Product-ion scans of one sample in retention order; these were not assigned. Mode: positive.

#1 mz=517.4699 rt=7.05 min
MEDIUM (5-20%): m/z 124.121, 167.068, 180.100, 203.174, 236.118, 247.061, 259.983, 281.109, 296.071, 343.766, 358.240, 376.319, 376.946, 378.341, 380.788, 385.250, 387.039, 443.353, 443.384, 456.324, 479.188, 482.109, 493.081, 499.289
STRONG (20-50%): m/z 123.118, 442.367
VERY STRONG (above 50% of base peak): m/z 515.453, 517.469

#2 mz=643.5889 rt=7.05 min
MEDIUM (5-20%): m/z 121.015, 153.002, 157.011, 172.012, 173.030, 213.006, 219.173, 254.140, 255.113, 260.159, 305.118, 319.192, 331.849, 336.296, 355.284, 359.161, 373.299, 386.246, 390.174, 392.109, 392.302, 407.304, 458.332, 601.496, 639.886
STRONG (20-50%): m/z 390.122, 391.310
VERY STRONG (above 50% of base peak): m/z 643.581

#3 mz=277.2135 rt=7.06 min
WEAK (below 5%): m/z 269.874
MEDIUM (5-20%): m/z 191.176
STRONG (20-50%): m/z 120.047, 189.069, 275.227
VERY STRONG (above 50% of base peak): m/z 277.217

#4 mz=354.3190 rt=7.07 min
WEAK (below 5%): m/z 196.144
MEDIUM (5-20%): m/z 128.107, 141.015, 143.088, 189.167, 204.014, 239.236, 283.050, 289.295, 293.244, 298.214, 331.339, 337.192
STRONG (20-50%): m/z 105.071, 111.083, 114.102, 129.069, 147.081, 154.105, 168.183, 247.101, 313.282, 334.249, 338.339
VERY STRONG (above 50% of base peak): m/z 331.302, 332.304, 354.323

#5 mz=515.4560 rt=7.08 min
MEDIUM (5-20%): m/z 123.118, 124.037, 190.963, 196.077, 204.935, 215.131, 218.148, 219.970, 221.984, 223.987, 228.045, 231.013, 239.126, 256.264, 280.222, 305.323, 333.314, 371.361, 378.320, 417.386, 442.374, 443.369, 444.376, 457.301, 465.912, 482.533, 512.355
VERY STRONG (above 50% of base peak): m/z 515.462

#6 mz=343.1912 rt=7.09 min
WEAK (below 5%): m/z 109.101, 212.947, 285.836, 297.278, 341.276
MEDIUM (5-20%): m/z 97.066, 103.024, 149.068, 174.075, 193.084, 194.111, 207.202, 215.176, 225.839, 250.880, 268.241, 287.048, 307.300, 327.195, 332.176
VERY STRONG (above 50% of base peak): m/z 343.194

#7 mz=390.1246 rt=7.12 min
WEAK (below 5%): m/z 186.138, 384.446, 388.193, 388.316, 388.387
MEDIUM (5-20%): m/z 128.109, 165.071, 184.074, 184.169, 203.056, 219.209, 223.068, 224.059, 277.073, 299.057, 301.065, 304.109, 307.251, 315.109, 319.225, 333.122, 334.127, 336.292, 349.184, 352.353, 362.125, 369.158
VERY STRONG (above 50% of base peak): m/z 390.123

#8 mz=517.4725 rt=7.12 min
WEAK (below 5%): m/z 123.118, 391.131, 453.196, 455.267, 459.319
MEDIUM (5-20%): m/z 124.123, 158.984, 172.951, 217.053, 225.110, 229.196, 313.111, 343.300, 376.319, 378.337, 426.128, 442.366, 443.374, 473.294, 484.268, 497.889, 500.357, 501.319, 515.283, 515.328, 515.511
VERY STRONG (above 50% of base peak): m/z 515.452, 517.470

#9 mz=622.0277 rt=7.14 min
WEAK (below 5%): m/z 174.954, 215.126, 228.114, 245.227, 248.909, 265.263, 267.919, 283.141, 289.940, 292.935, 309.075, 309.947, 351.955, 352.952, 378.853, 393.983, 395.955, 400.757, 403.041, 412.983, 432.048, 459.284, 478.004, 481.419, 619.801
MEDIUM (5-20%): m/z 415.966, 539.999
VERY STRONG (above 50% of base peak): m/z 622.028

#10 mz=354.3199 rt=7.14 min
MEDIUM (5-20%): m/z 97.104, 113.068, 115.042, 115.962, 121.065, 178.171, 237.085, 258.972, 271.172, 295.072, 295.290, 307.258, 309.156, 313.345, 314.292, 336.328, 338.073, 338.347, 352.166, 352.306
STRONG (20-50%): m/z 89.059, 95.083, 271.908, 285.260, 313.293, 332.305
VERY STRONG (above 50% of base peak): m/z 331.300, 354.318

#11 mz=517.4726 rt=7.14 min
MEDIUM (5-20%): m/z 163.066, 176.079, 177.088, 195.096, 223.152, 225.046, 225.915, 258.929, 263.230, 280.227, 322.268, 331.277, 343.668, 347.003, 388.041, 414.785, 430.358, 435.307, 442.374, 443.357, 445.388, 449.106, 497.220, 515.359
STRONG (20-50%): m/z 123.118, 444.382
VERY STRONG (above 50% of base peak): m/z 515.460, 517.471

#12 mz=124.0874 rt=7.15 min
MEDIUM (5-20%): m/z 115.965
VERY STRONG (above 50% of base peak): m/z 124.088

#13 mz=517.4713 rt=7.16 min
WEAK (below 5%): m/z 233.230, 304.212, 305.319, 318.279, 320.301, 339.035, 362.182, 405.276, 443.364, 445.402, 475.418, 480.173, 481.272
MEDIUM (5-20%): m/z 123.115, 196.941, 197.097, 228.123, 234.230, 330.893, 376.316, 421.352, 445.372, 471.403, 515.324
STRONG (20-50%): m/z 442.366, 444.377
VERY STRONG (above 50% of base peak): m/z 515.459, 517.469

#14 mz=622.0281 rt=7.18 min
WEAK (below 5%): m/z 111.119, 177.084, 183.019, 217.079, 232.931, 237.988, 239.117, 248.161, 269.938, 282.301, 325.189, 329.958, 338.177, 345.284, 349.258, 351.953, 353.272, 353.956, 370.154, 391.303, 401.249, 476.021, 477.969, 558.025
MEDIUM (5-20%): m/z 267.938, 455.983, 540.009
VERY STRONG (above 50% of base peak): m/z 622.028

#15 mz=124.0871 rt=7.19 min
MEDIUM (5-20%): m/z 115.963
VERY STRONG (above 50% of base peak): m/z 124.087

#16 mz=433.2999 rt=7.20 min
MEDIUM (5-20%): m/z 121.967, 137.162, 305.199, 431.311
STRONG (20-50%): m/z 184.077, 194.996, 207.215, 215.058, 228.126, 229.006, 239.037, 240.109, 263.127, 274.178, 275.174, 304.274, 317.303, 337.169, 347.121, 359.244, 388.255, 393.146, 398.320, 411.291, 415.255
VERY STRONG (above 50% of base peak): m/z 179.003, 345.039, 433.298

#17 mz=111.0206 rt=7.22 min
MEDIUM (5-20%): m/z 100.030
VERY STRONG (above 50% of base peak): m/z 82.939, 111.020

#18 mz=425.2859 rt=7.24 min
MEDIUM (5-20%): m/z 83.078, 120.996, 138.049, 149.095, 167.051, 169.964, 176.084, 198.153, 215.160, 215.893, 305.211, 313.208, 321.144, 323.307, 351.221, 357.184, 385.177, 385.219, 409.175, 422.291, 423.340
STRONG (20-50%): m/z 133.056, 184.075, 289.192, 307.194, 320.234, 423.252
VERY STRONG (above 50% of base peak): m/z 425.289

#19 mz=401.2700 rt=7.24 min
MEDIUM (5-20%): m/z 97.066, 264.133, 296.287, 322.206, 355.295, 361.024, 383.183, 399.081
STRONG (20-50%): m/z 111.086, 112.090, 120.993, 143.057, 171.137, 186.947, 205.944, 223.132, 244.136, 264.263, 298.910, 313.158, 343.151, 359.777, 363.308, 381.258, 385.316, 399.244
VERY STRONG (above 50% of base peak): m/z 184.073, 401.269

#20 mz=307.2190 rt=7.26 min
MEDIUM (5-20%): m/z 188.005, 204.109, 223.117, 239.118, 287.040, 290.279, 305.381
STRONG (20-50%): m/z 111.126, 251.090, 305.241, 305.260
VERY STRONG (above 50% of base peak): m/z 307.221

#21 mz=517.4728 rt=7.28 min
WEAK (below 5%): m/z 95.092, 114.094, 123.142, 124.121, 125.129, 181.167, 184.078, 208.131, 210.166, 223.203, 224.896, 234.152, 262.930, 266.129, 276.151, 320.932, 378.336, 404.192, 428.979, 442.369, 445.383, 446.383, 446.420, 515.386
MEDIUM (5-20%): m/z 123.116, 444.381, 515.461
VERY STRONG (above 50% of base peak): m/z 517.473

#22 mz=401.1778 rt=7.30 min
WEAK (below 5%): m/z 349.312, 377.258, 399.208
MEDIUM (5-20%): m/z 176.076, 230.102, 357.284, 379.004, 385.288, 399.282, 399.310
STRONG (20-50%): m/z 184.073
VERY STRONG (above 50% of base peak): m/z 401.180

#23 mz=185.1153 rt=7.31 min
MEDIUM (5-20%): m/z 121.063, 140.997, 161.946, 163.932
STRONG (20-50%): m/z 100.966, 117.977, 127.976, 140.148, 143.915, 161.978
VERY STRONG (above 50% of base peak): m/z 143.959, 163.114, 185.116

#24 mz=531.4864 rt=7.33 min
WEAK (below 5%): m/z 118.966, 146.035, 149.095, 172.109, 215.986, 220.023, 227.021, 238.962, 246.090, 266.207, 290.847, 293.140, 345.193, 349.366, 460.305, 515.105, 529.301, 529.373
MEDIUM (5-20%): m/z 84.091, 107.083, 123.117, 325.282, 366.829, 458.397, 459.400, 511.354, 529.482
VERY STRONG (above 50% of base peak): m/z 531.486

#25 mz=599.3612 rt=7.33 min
MEDIUM (5-20%): m/z 153.130, 178.998, 194.997, 197.015, 221.109, 235.130, 261.066, 268.091, 271.098, 281.110, 285.111, 309.160, 310.127, 312.180, 319.213, 375.159, 398.827, 401.154, 412.267, 419.047, 419.262, 447.289, 525.317, 581.359, 596.093, 597.097, 597.356
VERY STRONG (above 50% of base peak): m/z 599.361

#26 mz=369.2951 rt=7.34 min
MEDIUM (5-20%): m/z 183.066, 185.032, 242.213, 251.180, 268.264, 269.134, 269.173, 271.170, 272.126, 310.318, 311.252, 353.186, 367.249, 367.363
STRONG (20-50%): m/z 367.287
VERY STRONG (above 50% of base peak): m/z 369.296

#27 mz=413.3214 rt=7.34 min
WEAK (below 5%): m/z 347.286
MEDIUM (5-20%): m/z 85.103, 117.067, 184.076, 187.101, 211.227, 212.040, 251.963, 264.266, 265.268, 278.278, 321.230, 329.282, 349.232, 355.244, 358.217, 366.002, 367.034, 370.243, 370.984, 377.764, 381.760, 394.217, 394.335, 397.308, 397.825, 411.262
VERY STRONG (above 50% of base peak): m/z 413.324

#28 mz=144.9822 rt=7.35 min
WEAK (below 5%): m/z 99.061, 104.010, 123.963, 127.974
MEDIUM (5-20%): m/z 103.954
STRONG (20-50%): m/z 131.961
VERY STRONG (above 50% of base peak): m/z 121.967, 144.983

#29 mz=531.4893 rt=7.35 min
WEAK (below 5%): m/z 133.011, 154.939, 181.152, 190.091, 192.971, 197.216, 200.981, 222.002, 236.203, 252.987, 298.000, 312.141, 327.093, 357.210, 358.164, 387.391, 456.377, 464.129, 528.236, 529.305
MEDIUM (5-20%): m/z 123.115, 222.221, 347.328, 392.345, 458.396, 459.404, 529.464
VERY STRONG (above 50% of base peak): m/z 531.489

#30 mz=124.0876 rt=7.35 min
MEDIUM (5-20%): m/z 123.091
STRONG (20-50%): m/z 123.071, 123.970
VERY STRONG (above 50% of base peak): m/z 124.084

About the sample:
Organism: Homo sapiens
MS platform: maXis
Extract: methanol-water (4:1)
Method: C18 reverse phase, ESI positive, maXis
Material: saliva
Clinical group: severe dental caries
Dentition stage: Mixed
Dataset: Children Saliva
